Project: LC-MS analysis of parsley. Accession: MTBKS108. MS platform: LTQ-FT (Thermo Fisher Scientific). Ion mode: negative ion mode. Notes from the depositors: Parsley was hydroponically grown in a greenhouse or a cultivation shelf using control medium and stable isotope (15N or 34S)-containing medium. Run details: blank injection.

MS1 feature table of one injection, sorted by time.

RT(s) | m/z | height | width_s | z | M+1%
5935 | 232.9248 | 1.5e3 | 52 | - | -
5935 | 677.4848 | 1.0e3 | 33 | - | -
5935 | 622.9580 | 1.0e3 | 49 | - | -
5938 | 1129.4211 | 1.2e3 | 19 | - | -
5938 | 643.3201 | 8.6e2 | 30 | - | -
5938 | 225.2226 | 8.5e2 | 22 | - | -
5941 | 398.2577 | 1.7e3 | 33 | - | -
5941 | 519.9650 | 1.0e3 | 46 | - | -
5941 | 469.2943 | 9.9e2 | 52 | - | -
5941 | 316.2572 | 8.0e2 | 115 | - | -
5941 | 473.2244 | 7.6e2 | 35 | - | -
5944 | 789.6359 | 1.8e3 | 19 | - | -
5944 | 450.2255 | 8.6e2 | 52 | - | -
5944 | 163.8614 | 6.8e2 | 90 | - | -
5946 | 446.2425 | 1.2e3 | 27 | - | -
5946 | 468.2348 | 8.6e2 | 30 | - | -
5946 | 744.9517 | 7.2e2 | 19 | - | -
5949 | 408.2684 | 2.0e3 | 16 | - | -
5949 | 371.2258 | 1.2e3 | 30 | - | -
5949 | 470.2427 | 1.1e3 | 24 | - | -
5949 | 544.9526 | 9.7e2 | 54 | - | -
5949 | 496.3500 | 8.2e2 | 30 | - | -
5952 | 701.5397 | 8.9e2 | 16 | - | -
5952 | 405.2680 | 6.9e2 | 27 | - | -
5954 | 789.6065 | 2.5e3 | 60 | - | -
5954 | 368.4857 | 1.5e3 | 68 | - | -
5954 | 345.4577 | 1.3e3 | 22 | - | -
5954 | 425.1755 | 1.3e3 | 71 | - | -
5954 | 460.6073 | 8.7e2 | 24 | - | -
5954 | 546.9718 | 8.3e2 | 43 | - | -
5954 | 482.8586 | 8.1e2 | 41 | - | -
5954 | 520.0901 | 7.5e2 | 41 | - | -
5957 | 425.1808 | 9.3e2 | 57 | - | -
5960 | 500.9766 | 2.0e3 | 62 | - | -
5960 | 502.4628 | 1.4e3 | 60 | - | -
5960 | 517.2239 | 1.4e3 | 74 | - | -
5960 | 253.2537 | 1.3e3 | 55 | - | -
5960 | 844.0937 | 1.1e3 | 30 | - | -
5963 | 449.3126 | 2.2e3 | 180 | - | -
5963 | 575.3207 | 1.8e3 | 66 | - | -
5963 | 425.1714 | 1.1e3 | 54 | - | -
5963 | 453.2635 | 9.7e2 | 68 | - | -
5963 | 565.6101 | 9.4e2 | 79 | - | -
5965 | 325.1323 | 1.3e3 | 57 | - | -
5965 | 711.5351 | 1.1e3 | 33 | - | -
5965 | 711.4881 | 9.3e2 | 46 | - | -
5965 | 456.2635 | 7.7e2 | 24 | - | -
5968 | 408.2680 | 2.1e3 | 19 | - | -
5971 | 505.3751 | 1.8e3 | 137 | - | -
5971 | 544.9554 | 1.4e3 | 35 | - | -
5971 | 747.8723 | 1.2e3 | 27 | - | -
5971 | 394.8011 | 1.0e3 | 41 | - | -
5971 | 460.6032 | 1.0e3 | 24 | - | -
5971 | 358.2500 | 7.7e2 | 16 | - | -
5973 | 921.2007 | 1.5e3 | 68 | - | -
5973 | 468.2345 | 1.2e3 | 16 | - | -
5973 | 232.9246 | 1.2e3 | 56 | - | -
5973 | 450.3175 | 8.4e2 | 19 | - | -
5973 | 552.1882 | 7.5e2 | 38 | 2 | 81
5973 | 544.9779 | 7.5e2 | 35 | - | -
5976 | 921.1856 | 1.7e3 | 54 | - | -
5976 | 1092.7481 | 1.0e3 | 32 | - | -
5976 | 425.1638 | 8.7e2 | 24 | - | -
5979 | 345.4496 | 1.2e3 | 35 | - | -
5979 | 1117.7604 | 9.0e2 | 22 | - | -
5979 | 310.9022 | 8.4e2 | 54 | - | -
5982 | 545.2098 | 2.4e3 | 162 | - | -
5982 | 379.2441 | 1.5e3 | 27 | - | -
5982 | 368.4892 | 1.4e3 | 78 | - | -
5982 | 394.8095 | 1.3e3 | 68 | - | -
5982 | 960.9719 | 9.6e2 | 87 | - | -
5982 | 482.2112 | 9.4e2 | 16 | - | -
5982 | 693.5153 | 8.3e2 | 68 | - | -
5982 | 280.9830 | 7.1e2 | 57 | - | -
5984 | 502.4790 | 2.0e3 | 122 | - | -
5984 | 453.2637 | 9.3e2 | 38 | - | -
5987 | 330.9797 | 1.1e3 | 49 | - | -
5987 | 312.2540 | 7.2e2 | 13 | - | -
5990 | 470.2162 | 2.2e3 | 100 | - | -
5990 | 1104.8269 | 1.0e3 | 22 | - | -
5990 | 468.2342 | 8.0e2 | 22 | - | -
5990 | 609.2255 | 7.9e2 | 11 | - | -
5992 | 1381.7594 | 2.4e3 | 38 | - | -
5992 | 765.5194 | 8.4e2 | 53 | - | -
5992 | 641.5731 | 7.7e2 | 19 | - | -
5995 | 1090.8027 | 1.9e3 | 45 | - | -
6001 | 614.1128 | 1.7e3 | 54 | - | -
6001 | 645.5497 | 8.7e2 | 19 | - | -
6003 | 412.2372 | 1.4e3 | 40 | - | -
6003 | 733.5286 | 8.6e2 | 106 | - | -
6006 | 408.2684 | 2.1e3 | 50 | - | -
6006 | 921.1733 | 1.5e3 | 21 | - | -
6006 | 662.5476 | 1.4e3 | 27 | - | -
6006 | 634.1424 | 1.3e3 | 243 | - | -
6006 | 345.4504 | 1.2e3 | 32 | - | -
6006 | 292.8914 | 9.7e2 | 19 | - | -
6008 | 325.1357 | 1.3e3 | 37 | - | -
6008 | 868.4504 | 1.2e3 | 62 | - | -
6008 | 515.8653 | 1.1e3 | 92 | - | -
6011 | 602.1706 | 2.0e3 | 141 | - | -
